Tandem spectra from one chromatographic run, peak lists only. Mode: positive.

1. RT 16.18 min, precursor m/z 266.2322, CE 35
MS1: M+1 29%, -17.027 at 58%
138.105 37
165.929 104
167.012 78
174.128 101
202.061 516
203.163 49
211.944 41
220.042 23
221.077 22
225.979 62
237.988 999
238.911 24
248.012 168
249.113 329
250.013 37
251.079 178

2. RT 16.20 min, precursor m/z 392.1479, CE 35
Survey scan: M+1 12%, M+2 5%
245.101 999
263.078 139
317.213 49
374.154 56

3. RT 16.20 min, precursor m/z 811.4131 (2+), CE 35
308.251 25
666.114 118
666.960 29
680.102 531
681.030 101
722.322 61
723.125 93
727.650 41
736.632 999
737.475 180
788.131 152
788.960 49
793.148 60
793.992 58
801.744 53
994.392 29
995.456 23
1065.483 68
1066.425 52
1164.491 151
1165.612 115
1166.603 30
1221.626 50
1222.535 48
1223.593 22

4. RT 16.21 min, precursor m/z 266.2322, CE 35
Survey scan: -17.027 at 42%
138.032 37
166.036 167
167.104 93
174.018 96
195.089 29
202.083 584
203.121 27
220.045 22
222.763 52
225.208 46
238.042 999
239.191 29
248.171 158
249.140 131
250.191 61
251.050 203

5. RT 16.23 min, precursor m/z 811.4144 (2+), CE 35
308.292 21
666.169 149
667.003 22
680.103 433
680.913 83
722.616 117
723.437 24
727.815 47
736.592 999
737.472 190
787.885 87
788.578 174
793.168 67
794.171 36
801.736 60
994.450 42
995.524 26
1065.543 67
1066.575 38
1164.577 148
1165.533 93
1166.601 33
1221.593 67
1222.656 39

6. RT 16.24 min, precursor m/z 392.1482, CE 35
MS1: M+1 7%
245.145 999
263.112 127
317.201 42
374.215 72

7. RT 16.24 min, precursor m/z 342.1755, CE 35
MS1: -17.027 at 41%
163.022 999
274.131 318
278.185 21
283.740 26
324.224 607
324.988 579

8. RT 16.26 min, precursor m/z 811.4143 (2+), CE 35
308.187 40
456.212 32
538.318 25
555.203 24
626.374 26
666.118 171
666.980 44
671.562 25
680.108 704
680.993 155
722.439 95
723.143 109
727.960 80
736.353 790
736.993 999
737.977 23
787.816 113
788.565 195
793.058 79
794.055 59
801.676 97
994.457 59
995.564 36
1065.463 96
1066.501 75
1164.512 210
1165.529 151
1166.534 56
1221.505 93
1222.556 88

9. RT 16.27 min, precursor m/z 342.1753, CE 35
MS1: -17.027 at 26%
117.070 211
163.094 808
274.089 217
323.242 48
323.856 41
324.771 999

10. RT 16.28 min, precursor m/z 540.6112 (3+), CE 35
231.791 63
260.383 195
314.374 192
315.044 122
316.138 100
331.448 372
332.712 413
334.136 656
360.136 60
366.458 47
377.260 190
378.192 999
379.388 251
385.219 64
408.946 43
411.069 44
421.891 188
423.271 53
426.166 130
469.028 116
471.799 457
485.423 287
495.005 359
498.971 116
522.416 155
523.105 37
559.125 124
648.804 138
736.354 531
737.180 222
784.544 127
872.655 196

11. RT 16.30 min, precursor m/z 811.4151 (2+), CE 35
308.223 22
666.077 107
679.788 248
680.496 296
681.518 20
722.679 113
723.468 27
728.152 53
736.606 999
737.423 176
787.948 109
788.633 96
793.155 65
794.010 61
801.835 71
994.412 41
1065.534 70
1066.586 42
1164.547 171
1165.582 93
1166.565 35
1221.611 66
1222.569 48

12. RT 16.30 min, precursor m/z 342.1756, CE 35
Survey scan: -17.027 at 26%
117.099 309
162.958 999
274.135 460
281.196 28
297.219 27
301.055 21
324.157 217
324.870 939

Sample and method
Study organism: Brassica oleracea var. capitata
Acquired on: LTQ-FT (Thermo Fisher Scientific)
Run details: cultivar: Satsukiou; tissue: leaf; organism: Brassica oleracea var. capitata
Project: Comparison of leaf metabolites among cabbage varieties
